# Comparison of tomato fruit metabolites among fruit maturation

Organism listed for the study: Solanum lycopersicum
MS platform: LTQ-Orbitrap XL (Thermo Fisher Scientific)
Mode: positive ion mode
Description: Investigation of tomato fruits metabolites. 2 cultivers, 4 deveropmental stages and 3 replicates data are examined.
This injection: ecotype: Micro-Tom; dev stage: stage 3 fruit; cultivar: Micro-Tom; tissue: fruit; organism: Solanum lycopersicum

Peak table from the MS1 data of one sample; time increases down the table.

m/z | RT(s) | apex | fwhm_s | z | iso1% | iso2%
141.959 | 10 | 3.9e5 | 26 | - | - | -
235.185 | 30 | 6.7e4 | 16 | - | - | -
235.176 | 30 | 4.5e4 | 18 | - | - | -
153.032 | 39 | 3.3e5 | 6 | - | - | -
160.181 | 42 | 3.4e5 | 9 | - | - | -
255.939 | 42 | 2.9e5 | 6 | - | - | -
398.906 | 42 | 2.4e5 | 5 | - | - | -
329.005 | 42 | 2.3e5 | 5 | - | - | -
257.977 | 42 | 2.3e5 | 5 | - | - | -
189.721 | 42 | 8.9e4 | 30 | - | - | -
577.994 | 42 | 8.7e4 | 10 | - | - | -
219.984 | 42 | 8.6e4 | 5 | - | - | -
216.072 | 43 | 3.7e5 | 5 | - | - | -
201.974 | 43 | 3.7e5 | 5 | - | - | -
202.971 | 43 | 3.4e5 | 5 | - | - | -
183.963 | 43 | 3.2e5 | 5 | - | - | -
218.984 | 43 | 3.2e5 | 5 | - | - | -
270.945 | 43 | 3.1e5 | 5 | - | - | -
143.997 | 43 | 2.9e5 | 6 | - | - | -
227.984 | 43 | 2.7e5 | 5 | - | - | -
151.040 | 43 | 2.6e5 | 5 | - | - | -
184.960 | 43 | 2.4e5 | 5 | - | - | -
140.962 | 43 | 2.0e5 | 6 | - | - | -
211.093 | 43 | 2.0e5 | 5 | - | - | -
174.025 | 43 | 1.7e5 | 5 | - | - | -
254.942 | 43 | 1.4e5 | 5 | - | - | -
102.970 | 43 | 1.3e5 | 5 | - | - | -
151.022 | 43 | 1.3e5 | 5 | - | - | -
151.049 | 43 | 1.2e5 | 5 | - | - | -
151.045 | 43 | 1.1e5 | 5 | - | - | -
189.736 | 43 | 1.1e5 | 6 | - | - | -
577.905 | 43 | 1.1e5 | 9 | - | - | -
189.744 | 43 | 1.1e5 | 19 | - | - | -
189.741 | 43 | 1.1e5 | 27 | - | - | -
189.748 | 43 | 1.0e5 | 6 | - | - | -
472.244 | 43 | 1.0e5 | 9 | - | - | -
189.719 | 43 | 1.0e5 | 9 | - | - | -
191.023 | 43 | 1.0e5 | 5 | - | - | -
192.062 | 43 | 1.0e5 | 5 | - | - | -
189.754 | 43 | 9.7e4 | 27 | - | - | -
181.988 | 43 | 9.5e4 | 6 | - | - | -
129.979 | 43 | 9.2e4 | 5 | - | - | -
189.756 | 43 | 9.0e4 | 10 | - | - | -
577.781 | 43 | 8.6e4 | 24 | - | - | -
112.112 | 43 | 8.4e4 | 9 | - | - | -
160.993 | 43 | 8.3e4 | 5 | - | - | -
680.031 | 43 | 7.4e4 | 6 | - | - | -
189.708 | 43 | 6.9e4 | 6 | - | - | -
100.024 | 43 | 6.1e4 | 5 | - | - | -
456.934 | 43 | 6.0e4 | 7 | - | - | -
346.955 | 43 | 5.5e4 | 25 | - | - | -
657.988 | 43 | 5.4e4 | 10 | - | - | -
198.011 | 43 | 5.1e4 | 7 | - | - | -
149.953 | 43 | 4.8e4 | 6 | - | - | -
130.965 | 44 | 2.8e5 | 6 | - | - | -
198.758 | 44 | 2.7e5 | 6 | - | - | -
151.029 | 44 | 2.2e5 | 6 | - | - | -
190.098 | 44 | 2.2e5 | 5 | - | - | -
187.082 | 44 | 1.6e5 | 6 | - | - | -
151.027 | 44 | 1.6e5 | 3 | - | - | -
189.750 | 44 | 1.5e5 | 10 | - | - | -
189.732 | 44 | 1.4e5 | 6 | - | - | -
189.728 | 44 | 1.4e5 | 6 | - | - | -
189.747 | 44 | 1.3e5 | 29 | - | - | -
189.734 | 44 | 1.3e5 | 25 | - | - | -
189.724 | 44 | 1.3e5 | 6 | - | - | -
189.739 | 44 | 1.3e5 | 27 | - | - | -
189.759 | 44 | 1.2e5 | 7 | - | - | -
234.181 | 44 | 1.1e5 | 9 | - | - | -
309.988 | 44 | 1.0e5 | 6 | - | - | -
189.763 | 44 | 1.0e5 | 6 | - | - | -
142.071 | 44 | 1.0e5 | 5 | - | - | -
577.861 | 44 | 1.0e5 | 10 | - | - | -
577.746 | 44 | 9.6e4 | 5 | - | - | -
577.959 | 44 | 9.5e4 | 18 | - | - | -
213.018 | 44 | 9.2e4 | 5 | - | - | -
198.016 | 44 | 9.2e4 | 6 | - | - | -
189.711 | 44 | 8.5e4 | 27 | - | - | -
189.716 | 44 | 8.2e4 | 5 | - | - | -
189.767 | 44 | 8.0e4 | 7 | - | - | -
578.024 | 44 | 7.7e4 | 12 | - | - | -
185.023 | 44 | 7.6e4 | 5 | - | - | -
189.774 | 44 | 7.3e4 | 6 | - | - | -
189.705 | 44 | 6.8e4 | 7 | - | - | -
198.677 | 44 | 6.7e4 | 5 | - | - | -
562.838 | 44 | 6.1e4 | 6 | - | - | -
189.771 | 44 | 6.1e4 | 29 | - | - | -
795.030 | 44 | 5.9e4 | 6 | - | - | -
577.723 | 44 | 5.8e4 | 13 | 3 | 122 | -
189.701 | 44 | 5.4e4 | 7 | - | - | -
189.696 | 44 | 4.9e4 | 16 | - | - | -
156.077 | 45 | 3.3e5 | 5 | - | - | -
577.899 | 45 | 8.3e4 | 14 | - | - | -
189.715 | 45 | 6.9e4 | 33 | - | - | -
164.074 | 47 | 3.0e5 | 9 | - | - | -
203.223 | 47 | 2.1e5 | 6 | - | - | -
143.050 | 47 | 1.4e5 | 9 | - | - | -
222.029 | 48 | 3.6e5 | 6 | - | - | -
198.754 | 48 | 9.1e4 | 21 | - | - | -
224.986 | 49 | 2.7e5 | 6 | - | - | -
249.046 | 49 | 2.3e5 | 8 | - | - | -
188.176 | 49 | 1.7e5 | 5 | - | - | -
265.112 | 51 | 3.8e5 | 4 | - | - | -
296.066 | 51 | 3.5e5 | 5 | - | - | -
168.006 | 51 | 2.4e5 | 5 | - | - | -
266.160 | 51 | 2.1e5 | 5 | - | - | -
175.144 | 51 | 8.9e4 | 6 | - | - | -
246.181 | 51 | 7.4e4 | 5 | - | - | -
578.013 | 51 | 4.6e4 | 5 | - | - | -
323.074 | 52 | 2.3e5 | 3 | - | - | -
258.109 | 52 | 1.9e5 | 5 | - | - | -
322.150 | 52 | 1.6e5 | 6 | - | - | -
859.129 | 52 | 1.4e5 | 3 | - | - | -
546.597 | 52 | 1.3e5 | 8 | 1 | 35 | -
284.134 | 52 | 1.2e5 | 6 | - | - | -
105.068 | 52 | 9.8e4 | 7 | - | - | -
577.943 | 52 | 8.2e4 | 14 | - | - | -
885.249 | 52 | 6.0e4 | 15 | - | - | -
489.193 | 53 | 3.9e5 | 6 | - | - | -
818.277 | 53 | 3.3e5 | 6 | - | - | -
518.208 | 53 | 2.0e5 | 11 | 1 | 28 | -
260.053 | 53 | 2.0e5 | 6 | - | - | -
696.225 | 53 | 2.0e5 | 6 | - | - | -
129.066 | 53 | 1.8e5 | 6 | - | - | -
201.016 | 53 | 1.6e5 | 5 | - | - | -
707.222 | 53 | 1.6e5 | 3 | - | - | -
176.103 | 53 | 4.2e4 | 8 | - | - | -
191.103 | 55 | 3.8e5 | 5 | - | - | -
187.108 | 55 | 2.9e5 | 5 | - | - | -
218.102 | 55 | 2.7e5 | 5 | - | - | -
351.069 | 55 | 2.6e5 | 13 | - | - | -
114.091 | 55 | 1.9e5 | 3 | - | - | -
432.171 | 55 | 1.6e5 | 7 | - | - | -
475.177 | 55 | 1.5e5 | 14 | - | - | -
142.086 | 55 | 1.4e5 | 11 | - | - | -
144.066 | 55 | 1.4e5 | 11 | - | - | -
276.119 | 55 | 1.0e5 | 5 | - | - | -
462.182 | 55 | 8.6e4 | 5 | - | - | -
609.191 | 55 | 6.5e4 | 10 | - | - | -
101.071 | 55 | 5.8e4 | 10 | - | - | -
204.087 | 56 | 3.8e5 | 11 | - | - | -
174.076 | 56 | 3.6e5 | 6 | - | - | -
282.120 | 56 | 3.3e5 | 5 | - | - | -
339.155 | 56 | 2.8e5 | 6 | - | - | -
119.016 | 56 | 2.7e5 | 3 | - | - | -
101.060 | 56 | 2.6e5 | 5 | - | - | -
256.129 | 56 | 2.5e5 | 3 | - | - | -
136.062 | 56 | 2.5e5 | 5 | - | - | -
690.187 | 56 | 2.5e5 | 3 | - | - | -
175.108 | 56 | 2.4e5 | 5 | - | - | -
364.065 | 56 | 2.2e5 | 5 | - | - | -
362.085 | 56 | 2.2e5 | 5 | - | - | -
222.097 | 56 | 2.2e5 | 6 | - | - | -
377.048 | 56 | 2.1e5 | 8 | - | - | -
194.048 | 56 | 2.0e5 | 5 | - | - | -
206.102 | 56 | 1.9e5 | 5 | - | - | -
335.064 | 56 | 1.5e5 | 6 | - | - | -
349.067 | 56 | 1.4e5 | 3 | - | - | -
123.055 | 56 | 1.4e5 | 13 | - | - | -
513.122 | 56 | 1.3e5 | 11 | - | - | -
337.089 | 56 | 1.3e5 | 5 | - | - | -
309.087 | 56 | 1.3e5 | 3 | - | - | -
241.155 | 56 | 1.3e5 | 13 | - | - | -
324.059 | 56 | 1.3e5 | 3 | - | - | -
192.032 | 56 | 1.2e5 | 5 | - | - | -
233.059 | 56 | 1.1e5 | 6 | - | - | -
324.049 | 56 | 1.1e5 | 8 | - | - | -
219.098 | 56 | 9.7e4 | 9 | - | - | -
154.086 | 56 | 9.2e4 | 5 | - | - | -
305.027 | 56 | 9.1e4 | 8 | - | - | -
233.113 | 56 | 8.7e4 | 8 | - | - | -
470.144 | 56 | 8.6e4 | 6 | - | - | -
335.037 | 56 | 8.0e4 | 9 | - | - | -
162.022 | 56 | 7.9e4 | 8 | - | - | -
305.063 | 56 | 7.5e4 | 15 | - | - | -
363.051 | 56 | 7.1e4 | 12 | - | - | -
448.166 | 56 | 5.7e4 | 15 | - | - | -
173.092 | 56 | 4.6e4 | 6 | - | - | -
645.164 | 56 | 4.5e4 | 6 | - | - | -
162.076 | 57 | 3.4e5 | 16 | - | - | -
104.072 | 57 | 3.1e5 | 9 | - | - | -
296.098 | 57 | 3.0e5 | 7 | - | - | -
129.018 | 57 | 2.3e5 | 6 | - | - | -
122.027 | 57 | 2.3e5 | 9 | - | - | -
133.032 | 57 | 2.3e5 | 10 | - | - | -
363.069 | 57 | 1.9e5 | 5 | - | - | -
393.043 | 57 | 1.8e5 | 6 | - | - | -
261.037 | 57 | 1.5e5 | 18 | - | - | -
223.118 | 57 | 1.4e5 | 15 | - | - | -
188.092 | 57 | 1.4e5 | 9 | - | - | -
158.081 | 57 | 1.3e5 | 11 | - | - | -
310.113 | 57 | 1.3e5 | 5 | - | - | -
703.170 | 57 | 1.2e5 | 13 | - | - | -
106.050 | 57 | 1.2e5 | 10 | - | - | -
327.326 | 57 | 1.2e5 | 7 | - | - | -
385.061 | 57 | 1.1e5 | 6 | - | - | -
342.140 | 57 | 1.0e5 | 5 | - | - | -
104.053 | 57 | 9.7e4 | 9 | - | - | -
381.108 | 57 | 9.2e4 | 9 | - | - | -
577.847 | 57 | 8.8e4 | 11 | - | - | -
